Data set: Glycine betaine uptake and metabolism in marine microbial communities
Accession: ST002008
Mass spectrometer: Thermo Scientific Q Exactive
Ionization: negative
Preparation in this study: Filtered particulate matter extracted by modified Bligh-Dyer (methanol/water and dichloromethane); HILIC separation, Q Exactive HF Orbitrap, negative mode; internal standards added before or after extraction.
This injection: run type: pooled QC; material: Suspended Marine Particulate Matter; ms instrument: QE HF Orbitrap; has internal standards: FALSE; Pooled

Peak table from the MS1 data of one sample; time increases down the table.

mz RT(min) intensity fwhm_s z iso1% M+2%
61.0108 10.17 1.7e5 10 - - -
101.0234 10.17 1.7e5 8 - - -
346.8780 10.19 1.3e5 8 - - -
256.2366 10.19 1.3e5 29 - - -
92.0495 10.21 1.2e5 16 - - -
117.9277 10.21 9.3e4 24 - - -
114.9352 10.22 3.4e5 29 - - -
297.8861 10.22 1.4e5 25 - - -
78.9177 10.22 1.3e5 24 - - -
144.0559 10.22 1.3e5 11 - - -
89.0232 10.22 8.0e4 5 - - -
91.0291 10.24 6.0e5 6 - - -
92.0243 10.24 4.7e5 4 - - -
120.0557 10.24 3.3e5 7 - - -
122.0350 10.24 3.0e5 10 - - -
81.0447 10.24 2.8e5 7 - - -
124.0507 10.24 2.4e5 11 - - -
147.0669 10.24 1.9e5 11 - - -
210.0593 10.24 1.6e5 24 - - -
99.0190 10.24 1.4e5 11 - - -
129.0912 10.24 8.8e4 8 - - -
182.9551 10.25 1.2e5 12 - - -
346.8726 10.27 1.3e5 19 - - -
203.0925 10.33 1.1e5 9 - - -
215.0740 10.35 1.9e5 23 - - -
236.9150 10.35 1.0e5 7 - - -
96.0080 10.35 9.0e4 7 - - -
265.9107 10.36 1.4e5 8 - - -
247.9124 10.38 1.9e5 47 - - -
246.9301 10.39 3.6e5 83 - - -
284.2682 10.39 1.1e5 19 - - -
180.9576 10.41 5.9e5 149 - - -
61.0037 10.41 2.6e5 18 - - -
117.0183 10.41 1.1e5 29 - - -
210.0593 10.45 1.7e5 25 - - -
181.0712 10.48 2.8e5 11 - - -
189.0774 10.48 1.9e5 22 - - -
147.0668 10.48 1.8e5 14 - - -
162.0665 10.48 1.3e5 7 - - -
253.0932 10.50 6.4e5 11 - - -
294.9044 10.51 1.2e5 14 - - -
87.0077 10.53 1.2e5 11 - - -
245.0434 10.56 5.7e5 13 - - -
61.9981 10.56 1.9e5 8 - - -
120.0557 10.58 5.3e5 10 - - -
157.0513 10.58 4.1e5 16 - - -
146.0716 10.58 1.7e5 17 - - -
236.9151 10.58 1.5e5 11 - - -
184.0070 10.58 1.3e5 21 - - -
206.9372 10.58 1.1e5 7 - - -
129.0548 10.58 1.1e5 20 - - -
256.9114 10.61 2.2e5 59 - - -
256.8908 10.61 1.6e5 36 - - -
82.0399 10.62 1.7e5 4 - - -
348.8702 10.62 1.6e5 13 - - -
73.0284 10.64 2.4e5 76 - - -
114.9352 10.64 2.3e5 6 - - -
256.2366 10.65 1.2e5 20 - - -
262.9079 10.67 2.5e5 30 - - -
60.9672 10.68 3.9e5 9 - - -
102.0550 10.68 2.1e5 51 - - -
100.0393 10.68 8.3e4 6 - - -
190.9183 10.70 8.4e4 9 - - -
154.9467 10.71 2.5e5 18 - - -
96.9838 10.71 9.2e4 6 - - -
95.9791 10.73 3.4e5 18 - - -
60.9792 10.73 3.0e5 23 - - -
96.9764 10.73 2.4e5 18 - - -
194.9056 10.73 2.3e5 16 - - -
80.9157 10.73 1.5e5 14 - - -
63.9995 10.73 1.3e5 10 - - -
112.9982 10.73 1.0e5 8 - - -
171.1385 10.73 1.0e5 23 - - -
148.0509 10.74 6.2e5 5 - - -
121.0510 10.74 5.9e5 4 - - -
105.0448 10.74 5.5e5 5 - - -
122.0350 10.74 5.4e5 6 - - -
134.0351 10.74 5.1e5 5 - - -
171.0670 10.74 5.1e5 10 - - -
133.0511 10.74 5.0e5 6 - - -
68.0131 10.74 4.9e5 4 - - -
130.0402 10.74 4.8e5 5 - - -
136.0508 10.74 4.6e5 3 - - -
82.0399 10.74 3.7e5 4 - - -
123.0555 10.74 3.6e5 6 - - -
147.0669 10.74 3.5e5 3 - - -
82.0287 10.74 3.5e5 5 - - -
186.0781 10.74 3.4e5 18 - - -
175.0620 10.74 3.3e5 6 - - -
162.0667 10.74 3.0e5 6 - - -
124.0507 10.74 2.2e5 4 - - -
88.0029 10.76 1.2e5 13 - - -
198.9560 10.76 1.1e5 11 - - -
141.0006 10.79 1.0e5 9 - - -
196.9353 10.79 9.6e4 8 - - -
61.0040 10.81 3.2e5 7 - - -
134.9597 10.82 1.4e5 18 - - -
166.9568 10.82 1.3e5 25 - - -
213.0738 10.84 1.3e5 6 - - -
61.0270 10.85 2.9e5 7 - - -
